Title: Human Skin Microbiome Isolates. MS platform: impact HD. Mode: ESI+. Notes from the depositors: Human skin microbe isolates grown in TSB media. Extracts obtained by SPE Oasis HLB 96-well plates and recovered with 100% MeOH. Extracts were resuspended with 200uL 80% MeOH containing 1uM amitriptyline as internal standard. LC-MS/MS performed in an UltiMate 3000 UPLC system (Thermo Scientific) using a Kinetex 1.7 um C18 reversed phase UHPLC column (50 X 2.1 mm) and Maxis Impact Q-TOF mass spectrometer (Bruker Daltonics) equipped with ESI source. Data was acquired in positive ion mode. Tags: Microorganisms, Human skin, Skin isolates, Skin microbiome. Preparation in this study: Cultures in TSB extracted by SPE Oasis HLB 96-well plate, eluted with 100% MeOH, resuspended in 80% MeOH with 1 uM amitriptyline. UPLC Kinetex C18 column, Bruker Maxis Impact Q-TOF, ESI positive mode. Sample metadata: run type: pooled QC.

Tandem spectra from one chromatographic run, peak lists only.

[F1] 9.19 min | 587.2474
64.9399  26; 90.9468  33; 104.9635  30; 107.9401  24; 172.9593  86; 184.8691  121; 186.9769  29; 200.9328  48; 214.9512  126; 221.9584  25; 240.9550  30; 242.8352  27; 302.8056  27; 519.2585  999; 520.2621  316; 521.2662  37; 584.3789  43; 585.5328  116

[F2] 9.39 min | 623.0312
125.9650  61; 269.9243  56; 289.9309  107; 290.9149  68; 331.9434  159; 351.9519  95; 393.9620  262; 395.9593  53; 413.9710  188; 415.9658  160; 455.9821  216; 457.9779  67; 475.9898  244; 477.9860  426; 540.0036  999; 541.0058  122; 558.0141  306; 623.0312  959

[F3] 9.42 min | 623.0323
269.9233  70; 287.9354  60; 289.9313  94; 290.9160  63; 329.9473  68; 331.9438  139; 351.9526  107; 393.9630  258; 413.9696  203; 415.9659  120; 455.9830  217; 457.9774  80; 475.9892  290; 477.9860  411; 540.0034  999; 541.0053  121; 558.0137  355; 623.0311  971

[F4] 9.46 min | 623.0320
289.9307  78; 311.9379  45; 331.9456  122; 333.9398  48; 351.9498  92; 393.9628  242; 395.9576  51; 413.9702  147; 415.9662  138; 455.9818  206; 457.9792  60; 475.9893  243; 477.9857  359; 478.9791  46; 540.0040  948; 541.0057  105; 558.0153  328; 623.0322  999

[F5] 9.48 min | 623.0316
125.9657  44; 269.9236  50; 289.9306  84; 291.9273  41; 331.9440  120; 351.9518  76; 353.9470  58; 393.9632  246; 413.9712  128; 415.9653  114; 455.9831  196; 457.9775  76; 475.9890  215; 477.9857  384; 540.0037  937; 541.0073  121; 558.0150  319; 623.0317  999

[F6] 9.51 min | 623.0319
269.9252  43; 289.9305  63; 290.9143  48; 331.9437  106; 351.9514  81; 353.9467  43; 373.9558  43; 393.9637  201; 413.9702  143; 415.9658  113; 455.9814  175; 457.9809  58; 475.9901  217; 477.9850  382; 540.0034  934; 541.0064  99; 558.0137  307; 623.0309  999

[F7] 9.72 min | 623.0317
269.9243  53; 287.9343  51; 289.9315  79; 290.9155  60; 331.9432  147; 351.9520  102; 353.9470  50; 393.9633  245; 413.9706  160; 415.9675  142; 455.9826  211; 457.9787  71; 475.9892  252; 477.9855  407; 540.0032  999; 541.0068  109; 558.0147  328; 623.0316  977

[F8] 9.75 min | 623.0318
269.9233  51; 289.9318  90; 290.9148  56; 329.9481  57; 331.9446  121; 351.9515  94; 373.9576  56; 393.9633  251; 413.9700  173; 415.9651  144; 455.9821  219; 457.9797  68; 475.9898  241; 477.9853  404; 540.0042  999; 541.0058  106; 558.0151  314; 623.0315  996

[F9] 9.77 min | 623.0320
269.9233  46; 287.9354  56; 289.9317  75; 331.9439  138; 351.9521  93; 353.9466  51; 373.9564  48; 393.9634  229; 413.9708  161; 415.9661  134; 455.9826  214; 457.9796  72; 475.9901  228; 477.9856  390; 540.0048  977; 541.0065  96; 558.0159  329; 623.0317  999

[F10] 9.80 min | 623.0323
287.9354  51; 289.9311  82; 329.9488  48; 331.9441  133; 351.9522  97; 353.9476  49; 373.9565  51; 393.9642  248; 413.9707  148; 415.9665  140; 455.9825  193; 457.9794  65; 475.9892  242; 477.9858  385; 540.0040  979; 541.0060  102; 558.0153  312; 623.0312  999

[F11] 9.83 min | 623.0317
269.9239  67; 287.9355  57; 289.9308  80; 290.9150  60; 331.9436  143; 351.9502  102; 353.9468  58; 393.9637  275; 413.9709  159; 415.9662  168; 455.9827  222; 457.9775  58; 475.9889  268; 477.9850  401; 540.0040  999; 541.0075  126; 558.0148  350; 623.0312  931

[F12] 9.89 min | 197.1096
70.0326  55; 70.9246  166; 72.9040  296; 90.9179  61; 98.0316  56; 98.9462  346; 111.9562  47; 114.9205  116; 116.9583  65; 124.9932  64; 132.9335  999; 142.9306  271; 150.9460  655; 151.9459  46; 154.0517  91; 155.9526  167; 168.9575  74; 173.9635  56

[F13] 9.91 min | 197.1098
70.0328  70; 70.9253  171; 72.9042  326; 90.9180  75; 98.0303  84; 98.9460  250; 100.9155  60; 111.9571  157; 114.9204  153; 116.9613  96; 124.9929  75; 132.9331  999; 142.9298  372; 150.9460  770; 154.0501  143; 155.9508  120; 168.9577  74; 173.9645  85
